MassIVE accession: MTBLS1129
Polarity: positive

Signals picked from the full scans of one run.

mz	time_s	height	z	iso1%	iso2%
367.194	447	1.8e5	1	18	-
311.236	447	9.5e4	1	20	2
385.167	447	7.9e4	1	23	36
373.210	448	1.2e5	1	18	2
84.958	450	8.9e5	-	-	-
237.219	452	4.8e4	1	17	-
484.437	452	4.0e4	1	29	5
742.501	453	7.7e5	1	36	6
735.398	453	9.6e5	1	31	10
714.469	453	1.1e6	1	33	6
473.193	453	7.9e5	1	20	3
307.130	453	2.5e5	1	12	2
455.181	453	4.6e4	1	24	5
714.743	453	4.1e4	1	15	-
721.222	453	3.8e4	-	-	-
368.199	453	3.7e4	2	42	-
720.429	454	2.9e6	1	25	2
719.696	454	3.6e5	1	21	4
719.806	454	1.5e5	-	-	-
719.910	454	1.5e5	1	25	-
720.042	454	1.1e5	1	55	-
741.408	454	1.0e5	-	-	-
719.429	455	5.2e6	-	-	-
305.248	455	3.2e6	1	17	1
760.585	455	4.1e5	1	33	6
703.574	455	3.8e5	1	36	15
717.409	455	3.4e5	1	37	-
287.236	455	3.0e5	1	16	2
786.600	455	1.9e5	1	32	21
361.169	455	1.4e5	1	19	35
343.196	455	1.3e5	1	17	-
758.567	455	1.2e5	1	33	-
269.227	455	1.1e5	-	-	-
305.562	455	5.8e4	1	23	-
221.154	455	5.2e4	1	13	-
480.345	456	1.3e5	1	23	-
349.211	456	1.0e5	1	17	2
368.423	456	6.4e4	1	25	3
331.263	459	2.9e5	1	18	2
263.237	461	5.8e5	1	14	-
725.559	461	5.5e5	1	35	15
780.552	461	2.7e5	1	37	-
830.566	461	1.6e5	1	36	-
337.168	461	1.4e5	1	19	35
810.596	461	1.4e5	1	28	-
245.227	461	1.4e5	1	16	-
778.537	461	9.9e4	1	37	-
832.581	461	9.8e4	1	32	27
756.551	461	7.6e4	1	33	-
768.582	461	4.8e4	1	34	18
281.247	461	3.9e4	-	-	-
782.851	461	3.7e4	1	10	-
804.554	461	4.2e5	1	36	-
828.550	461	8.0e4	1	37	-
313.272	464	8.0e4	1	18	3
510.354	467	5.5e4	1	22	-
282.222	467	3.0e5	-	-	-
552.405	468	4.1e4	1	26	-
339.288	469	4.6e4	1	20	-
484.473	469	4.0e4	1	29	5
196.169	470	2.2e5	1	11	-
307.264	471	1.1e5	1	18	2
539.350	472	4.7e4	1	25	-
90.506	473	5.0e4	-	-	-
139.987	474	1.1e5	-	-	-
141.982	475	3.8e4	1	17	-
494.362	478	1.3e6	1	19	-
516.344	478	4.1e5	1	20	-
494.586	478	5.6e4	1	11	-
538.329	478	5.5e4	1	22	-
496.371	480	3.9e4	-	-	-
279.093	480	6.0e4	1	18	-
125.985	480	3.7e4	-	-	-
520.378	481	1.6e5	1	20	4
542.357	481	4.6e4	1	25	-
338.342	481	8.6e4	1	21	-
675.543	481	5.2e4	-	-	-
406.328	481	1.3e5	1	19	2
538.423	482	3.9e4	1	26	-
198.185	484	7.9e4	1	12	-
782.570	488	1.5e6	1	37	11
804.554	488	1.2e6	1	41	23
808.582	488	5.5e5	1	36	-
725.554	488	5.3e5	1	34	17
780.551	488	3.0e5	1	34	-
830.566	488	2.4e5	1	38	-
778.535	488	9.2e4	1	34	-
697.523	488	6.8e4	1	33	6
828.550	488	6.2e4	1	37	-
782.851	488	5.4e4	1	11	-
768.581	488	4.9e4	1	35	-
766.565	488	4.7e4	1	37	-
723.535	488	4.3e4	-	-	-
804.839	488	3.8e4	1	8	6
832.579	489	1.0e5	1	34	27
493.313	489	4.9e4	-	-	-
449.286	489	4.3e4	1	21	-
537.339	489	4.0e4	-	-	-
785.585	504	4.1e4	-	-	-
413.266	515	4.2e5	1	18	2
391.283	515	6.3e4	1	24	-
338.342	525	1.4e5	1	19	2
279.093	540	6.1e4	1	16	-
279.093	570	6.1e4	1	9	-
279.093	600	5.6e4	-	-	-
279.093	630	5.9e4	1	16	-
124.088	631	4.3e5	-	-	-
102.127	633	4.0e4	1	7	-
144.984	635	2.1e6	-	-	-
103.956	635	1.5e6	1	1	41
146.982	635	9.9e5	1	3	-
145.984	635	7.0e4	-	-	-
405.260	635	5.6e4	1	22	4
413.266	635	4.0e4	1	23	-
493.314	635	9.3e4	1	22	-
537.341	635	8.5e4	1	26	5
449.287	635	7.8e4	1	21	-
581.367	635	6.9e4	-	-	-
625.391	635	4.6e4	1	30	7
165.112	635	3.8e4	-	-	-
247.167	635	7.1e4	-	-	-
226.952	635	3.7e4	-	-	-
725.557	636	1.2e6	1	37	12
850.552	636	8.2e5	1	35	8
876.569	636	3.4e5	1	34	29
798.543	636	2.6e5	-	-	-
848.537	636	2.4e5	1	35	-
804.551	636	2.1e5	1	34	-
828.549	636	1.3e5	1	20	27
782.850	636	1.3e5	-	-	-
874.553	636	7.8e4	1	27	-
802.535	636	7.4e4	-	-	-
349.183	636	4.9e4	-	-	-
723.498	636	4.8e4	-	-	-
822.533	636	4.3e4	-	-	-
783.074	636	3.7e4	1	36	49
782.568	636	3.7e6	1	37	-
808.582	636	1.7e6	1	39	-
780.551	636	1.7e6	1	35	-
810.596	636	9.0e5	1	31	20
806.566	636	8.1e5	1	34	-
832.583	636	2.6e5	1	32	47
768.578	636	1.6e5	1	26	-
756.548	636	1.5e5	1	35	-
766.570	636	1.2e5	-	-	-
754.542	636	7.9e4	-	-	-
282.903	636	5.3e4	-	-	-
836.612	636	5.3e4	-	-	-
816.583	636	3.8e4	1	38	-
784.581	636	1.5e6	1	32	-
214.918	636	3.2e5	-	-	-
255.945	636	9.7e4	-	-	-
792.569	636	9.1e4	1	40	-
786.882	636	7.8e4	-	-	-
844.534	636	7.2e4	1	30	-
764.553	636	6.3e4	1	37	-
344.874	636	6.0e4	-	-	-
779.557	636	5.3e4	-	-	-
791.562	636	5.2e4	2	65	-
239.966	636	5.0e4	-	-	-
703.844	636	4.5e4	-	-	-
761.083	636	3.9e4	-	-	-
760.584	636	6.6e6	1	38	7
786.600	636	3.3e6	1	39	29
758.573	636	3.1e6	1	36	-
703.573	636	1.9e6	1	30	11
399.772	636	4.6e5	2	38	-
371.264	636	3.3e5	2	39	-
478.328	636	3.0e5	1	23	4
744.584	636	2.8e5	1	34	-
746.600	636	2.5e5	1	33	12
760.863	636	2.4e5	1	12	-
412.779	636	2.1e5	2	42	-
398.765	636	2.0e5	2	46	-
732.553	636	1.5e5	1	29	-
504.343	636	1.5e5	1	29	-
734.567	636	1.3e5	-	-	-
794.595	636	1.2e5	1	32	-
813.683	636	1.1e5	-	-	-
750.541	636	1.1e5	1	74	-
411.769	636	1.0e5	2	47	-
770.601	636	9.4e4	-	-	-
724.524	636	9.3e4	-	-	-
184.073	636	9.1e4	-	-	-
413.783	636	8.1e4	2	41	-
319.195	636	7.4e4	-	-	-
391.777	636	6.6e4	2	55	-
742.563	636	6.4e4	-	-	-
321.209	636	6.1e4	1	22	-
814.643	636	6.1e4	-	-	-
372.274	636	5.9e4	2	38	-
753.549	636	5.4e4	-	-	-
464.747	636	4.9e4	2	55	-
424.779	636	4.4e4	2	51	-
718.579	636	4.3e4	1	39	51
773.621	636	4.3e4	-	-	-
502.326	636	4.1e4	1	31	-
392.781	636	3.9e4	2	44	-
731.602	636	3.9e4	-	-	-
506.358	637	6.4e4	1	29	-
343.285	637	3.7e4	-	-	-
139.988	637	2.5e5	-	-	-
141.983	637	8.7e4	-	-	-
98.961	637	5.1e4	-	-	-
230.889	637	4.0e4	-	-	-
137.987	637	8.3e4	-	-	-
165.986	637	3.7e4	-	-	-
96.961	638	6.1e4	-	-	-
172.957	638	4.5e4	-	-	-
142.977	639	5.1e4	-	-	-
124.086	639	6.7e4	-	-	-
89.507	640	3.8e4	-	-	-
128.952	640	2.4e5	-	-	-
158.960	641	9.7e4	-	-	-
130.967	642	3.5e5	-	-	-
219.899	642	3.8e4	-	-	-
125.987	642	2.7e5	-	-	-
97.992	642	8.6e4	-	-	-
208.943	642	3.9e4	1	11	-
113.964	655	4.6e5	-	-	-
214.917	660	1.2e6	-	-	-
84.958	660	1.0e6	-	-	-
232.927	660	1.1e5	-	-	-
298.041	660	8.6e4	-	-	-
279.093	660	7.1e4	1	13	-
141.960	660	3.7e5	-	-	-
154.992	660	8.7e4	-	-	-
182.985	660	5.3e4	-	-	-
214.917	690	1.2e6	1	4	-
84.958	690	1.1e6	1	1	-
298.041	690	1.3e5	-	-	-
316.052	690	4.5e4	-	-	-
236.073	691	4.0e4	-	-	-
236.070	694	3.8e4	-	-	-
236.070	703	3.9e4	-	-	-
